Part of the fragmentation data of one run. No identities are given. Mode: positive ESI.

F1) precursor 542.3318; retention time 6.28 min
483.250 100
166.087 45
120.081 34
104.107 30
339.267 22
321.256 19
484.247 17
146.981 15
337.273 13
504.347 12
167.086 8
121.081 7
189.129 7
225.164 7

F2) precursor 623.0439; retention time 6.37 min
540.007 100
477.989 49
558.015 45
475.992 27
541.007 17
415.975 16
393.971 15
413.975 14
455.987 13
331.956 13
457.980 9
353.956 8
125.992 6
456.993 5

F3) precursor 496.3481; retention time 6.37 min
184.073 100
313.277 20
86.097 7
124.998 7
121.064 5
133.100 5
88.041 5
387.060 5
179.076 5
185.078 5
145.101 4
95.083 4
173.019 4
225.159 4

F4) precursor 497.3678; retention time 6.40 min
497.361 100
184.073 45
163.149 17
147.116 16
95.085 14
135.115 13
177.164 13
203.178 10
107.083 10
133.102 9
105.071 8
159.117 7
189.161 7
173.130 7

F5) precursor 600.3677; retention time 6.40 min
577.342 100
595.352 54
578.347 34
559.332 20
596.354 17
127.038 9
579.353 6
597.355 5
560.333 4

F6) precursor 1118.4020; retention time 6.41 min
644.014 100
497.365 36
645.011 16
498.370 15
141.051 10
457.365 8
205.109 5
960.049 5

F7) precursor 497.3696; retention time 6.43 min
184.073 100
121.101 43
161.134 41
149.131 41
109.100 39
313.275 36
107.084 35
437.199 35
133.104 33
495.319 32
237.063 31
95.083 29
145.102 27
251.136 27

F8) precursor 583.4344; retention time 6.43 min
329.201 100
311.190 73
347.210 66
330.204 18
293.178 15
312.192 15
348.214 13
294.183 3
349.214 3

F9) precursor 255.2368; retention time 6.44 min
69.070 100
93.070 90
81.070 86
83.086 69
107.086 67
79.054 60
95.086 60
97.064 41
67.054 40
91.054 40
121.101 35
135.117 30
97.102 21
111.081 21

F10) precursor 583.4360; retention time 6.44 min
329.200 100
311.189 77
347.210 74
348.213 17
293.178 17
583.428 15
330.204 13
312.192 12
331.204 3

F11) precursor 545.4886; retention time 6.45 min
237.220 100
219.212 100
255.232 97
238.225 39
153.127 30
135.117 30
125.095 27
167.143 23
171.137 22
139.115 21
149.133 21
220.215 20
97.066 19
83.086 19

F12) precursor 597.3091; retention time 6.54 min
286.143 100
227.070 37
201.057 37
287.148 29
312.163 21
112.076 14
339.288 12
313.163 11
228.074 8
229.075 7
597.305 7
521.184 6
169.062 5
164.107 5

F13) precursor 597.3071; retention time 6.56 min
286.143 100
227.070 28
201.053 27
312.161 26
287.146 19
339.289 13
173.061 6
199.074 5
202.060 5
135.044 4
313.163 4
170.067 4
539.316 4
85.086 4

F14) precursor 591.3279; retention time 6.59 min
299.138 100
300.141 52
180.102 49
588.387 11
589.387 11
367.290 6
464.220 5
466.237 5
321.137 5
181.106 4
461.498 4
367.209 4

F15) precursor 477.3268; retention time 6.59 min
339.289 100
308.293 16
477.326 14
340.289 13
165.093 13
475.314 12
135.118 9
154.943 7
171.115 7
265.258 6
101.059 6
149.133 6
198.055 5
310.300 5

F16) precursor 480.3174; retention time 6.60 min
339.291 100
308.295 35
340.294 32
309.306 15
69.070 14
171.114 11
109.102 10
81.068 9
157.104 9
97.101 8
98.982 8
107.085 8
149.098 7
95.087 7

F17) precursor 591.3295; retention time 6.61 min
299.139 100
180.101 33
300.143 22
589.359 10
181.108 10
588.385 7
271.145 7
573.375 7
126.091 6
417.225 6
95.084 6
308.128 5
123.080 5
591.328 5

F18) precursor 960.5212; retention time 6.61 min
155.067 100
485.257 97
655.353 82

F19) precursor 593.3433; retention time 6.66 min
301.155 100
180.101 38
299.139 32
302.158 23
104.106 7
300.140 5
308.126 5
227.071 5
591.372 4
309.130 3

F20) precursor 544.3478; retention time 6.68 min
485.263 100
104.107 30
486.272 27
146.982 13
339.291 9
109.102 8
544.340 7
86.098 7
487.262 4
315.150 3

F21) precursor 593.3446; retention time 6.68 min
301.155 100
180.102 40
302.158 24
299.140 22
308.126 21
591.388 7
181.104 7
326.142 4
300.134 4
227.067 4
157.101 3
191.146 3
273.161 3
303.173 3

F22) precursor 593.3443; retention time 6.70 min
301.154 100
180.103 49
302.157 19
308.126 9
181.104 9
299.138 7
303.161 5
591.370 5
305.189 5
273.173 5
286.146 4
112.076 4

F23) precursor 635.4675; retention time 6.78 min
355.217 100
337.209 51
356.222 25
373.227 17
337.152 9
338.209 7
617.295 6
632.407 6
618.311 6
633.435 5
225.082 5
338.151 5
358.134 5
434.871 5

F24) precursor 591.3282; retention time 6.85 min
301.155 100
180.101 38
302.157 22
303.170 13
466.237 5
181.105 5
124.075 3

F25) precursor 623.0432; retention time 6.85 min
540.007 100
477.990 39
558.019 29
455.986 25
393.970 20
475.994 17
413.971 13
415.971 10
331.951 10
507.384 10
541.007 10
125.990 7
97.026 6
508.387 6

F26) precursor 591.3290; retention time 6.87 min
301.154 100
180.102 49
299.139 27
302.159 26
303.170 15
466.235 6
304.176 3

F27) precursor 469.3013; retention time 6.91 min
155.011 100
421.269 37
98.983 33
422.276 11
95.084 9
229.046 9
449.238 8
149.097 8
81.069 8
423.274 8
466.304 7
173.022 6
209.060 5
444.306 5

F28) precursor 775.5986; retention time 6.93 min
399.287 100
400.290 27
359.295 15
755.530 7
360.296 5
756.527 4
773.538 4
401.293 4
433.266 3

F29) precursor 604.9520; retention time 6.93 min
359.294 100
360.298 20
433.262 18
415.251 17
357.280 13
341.286 10
135.118 8
149.132 7
416.257 7
249.186 7
263.203 6
209.154 5
358.285 5
163.150 5

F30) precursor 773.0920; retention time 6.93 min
399.287 100
400.291 20
359.295 17
755.532 5
360.299 5
394.333 5

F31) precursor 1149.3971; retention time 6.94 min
399.287 100
773.078 55
775.584 55
772.576 43
773.578 23
776.588 22
400.292 18
774.083 13
587.434 13
587.938 9
777.589 6
961.229 6
774.578 5
588.448 5

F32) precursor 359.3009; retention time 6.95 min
135.117 100
149.132 71
107.085 69
121.101 62
95.086 52
109.101 48
93.070 45
147.116 31
163.148 31
133.100 31
81.070 25
119.086 22
359.296 18
189.164 16

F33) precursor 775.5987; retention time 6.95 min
399.287 100
400.290 24
359.293 15
755.525 7
360.297 4
773.536 4
433.262 4
756.527 4
163.148 3

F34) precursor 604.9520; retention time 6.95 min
359.295 100
415.250 32
360.299 26
433.263 26
163.149 11
358.281 9
313.162 9
263.195 9
357.287 9
83.085 8
195.136 8
135.116 7
397.243 7
235.170 7

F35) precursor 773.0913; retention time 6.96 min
399.287 100
400.290 20
359.295 14
755.530 6
394.335 5
360.296 4
557.910 3

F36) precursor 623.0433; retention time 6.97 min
540.006 100
477.987 36
558.020 31
455.989 18
475.996 17
393.972 15
541.009 15
413.976 14
415.972 13
331.954 11
457.986 9
559.026 6
478.973 6
351.957 6

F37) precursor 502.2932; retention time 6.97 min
451.273 100
433.263 77
415.252 50
452.275 26
397.240 23
434.264 14
416.256 14
398.245 13
435.258 6
499.376 6
500.384 5
453.285 5

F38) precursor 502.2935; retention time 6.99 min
451.272 100
433.261 76
415.252 60
397.241 35
452.277 29
434.266 24
416.255 18
398.248 10
499.371 10
453.277 6
500.389 4
469.286 3
435.268 3

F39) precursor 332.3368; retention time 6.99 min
91.054 100
240.270 29
332.334 25
92.058 8
136.049 5
163.972 5

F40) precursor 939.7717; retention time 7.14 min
639.487 100
640.491 40
345.237 11
641.493 10
357.232 4

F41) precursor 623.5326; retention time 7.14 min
323.256 100
622.028 25
324.259 21

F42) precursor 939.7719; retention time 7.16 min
639.487 100
640.490 39
345.238 11
641.493 9
357.231 5

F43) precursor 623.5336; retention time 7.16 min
323.255 100
622.028 49
324.258 22
540.007 5

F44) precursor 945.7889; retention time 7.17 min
345.238 100
346.241 19
641.493 16
640.492 13
643.483 6
639.490 5
645.501 4
642.496 4

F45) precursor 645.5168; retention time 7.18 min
345.237 100
346.270 23
346.241 19
361.225 5
343.214 4
379.233 3

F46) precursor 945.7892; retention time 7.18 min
345.237 100
641.493 20
346.241 19
640.491 16
643.483 7
639.484 5
642.498 5
645.497 4

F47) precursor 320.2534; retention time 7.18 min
97.066 100
163.149 99
247.240 80
135.116 75
139.114 72
153.129 67
67.058 66
123.115 65
85.101 60
125.096 60
149.132 56
95.086 53
109.099 52
115.075 51

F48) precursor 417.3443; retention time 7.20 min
137.060 100
339.221 12
138.062 11
357.233 7
177.092 4
207.101 4
321.211 4
163.074 4
111.081 3

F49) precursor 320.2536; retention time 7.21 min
95.085 100
97.064 70
135.115 54
97.103 52
109.099 49
81.069 48
149.132 48
195.176 47
139.109 41
163.147 38
167.144 38
247.240 35
111.118 33
153.131 31

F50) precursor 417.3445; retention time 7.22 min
137.060 100
339.222 30
357.230 16
340.225 9
138.061 7
321.208 7
83.085 6
203.108 5
95.083 4
109.062 4
119.087 4
207.100 4
163.074 3
175.076 3

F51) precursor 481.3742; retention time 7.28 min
423.362 100
163.147 96
203.180 89
95.085 75
135.117 74
229.196 71
149.133 69
175.147 65
215.179 61
189.163 60
121.102 57
123.117 56
247.204 56
161.132 54

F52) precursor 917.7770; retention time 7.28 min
441.373 100
423.362 43
442.375 34
424.366 15
221.189 7
203.179 5
383.329 5
207.175 5
233.190 5
405.351 5
217.193 5
443.380 4
219.174 4
247.206 4

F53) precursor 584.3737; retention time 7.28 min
561.346 100
579.355 37
562.351 35
543.336 19
580.360 17
544.343 6
563.354 5
581.364 4

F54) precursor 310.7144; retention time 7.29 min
240.163 100
231.158 77
249.168 23
97.991 19
121.101 19
222.154 19
135.116 17
95.085 12
149.132 10
215.181 10
159.117 10
81.070 10
109.101 10
107.085 9

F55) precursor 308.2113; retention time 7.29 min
240.163 100
231.157 55
249.169 22
135.116 21
97.991 18
121.100 13
119.084 12
222.152 11
95.085 10
187.145 9
107.085 9
215.179 9
109.104 8
133.102 7

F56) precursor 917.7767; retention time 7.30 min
441.372 100
423.363 42
442.376 34
424.365 14
221.189 7
203.179 7
443.380 7
247.205 6
207.175 6
383.329 6
405.352 4
217.195 4
219.175 4
233.191 4

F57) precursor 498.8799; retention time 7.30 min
487.360 100
496.368 50
496.866 47
487.871 30
497.365 26
423.358 19
497.329 17
488.369 16
441.373 13
109.102 11
478.353 9
478.862 9
469.351 9
203.180 8

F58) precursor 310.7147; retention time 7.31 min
240.163 100
231.158 85
249.168 21
135.116 19
222.152 12
107.087 12
97.989 11
121.102 11
93.070 9
211.143 8
189.165 8
56.965 8
109.101 8
95.085 7

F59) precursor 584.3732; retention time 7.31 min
561.346 100
579.358 40
562.351 31
543.338 19
580.358 13
581.363 6
563.349 6
544.343 4

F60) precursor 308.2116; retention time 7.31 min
240.163 100
231.158 74
249.169 30
97.993 17
109.100 13
119.085 11
222.154 11
258.180 11
123.116 11
135.117 11
133.102 10
175.150 10
107.084 10
187.149 10

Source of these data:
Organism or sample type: Homo sapiens
Instrument: maXis
Preparation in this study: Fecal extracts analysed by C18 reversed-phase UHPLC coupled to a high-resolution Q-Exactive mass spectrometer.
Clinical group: Crohn's disease
Material: feces
Title: IBD Severity Part 2 Human Samples
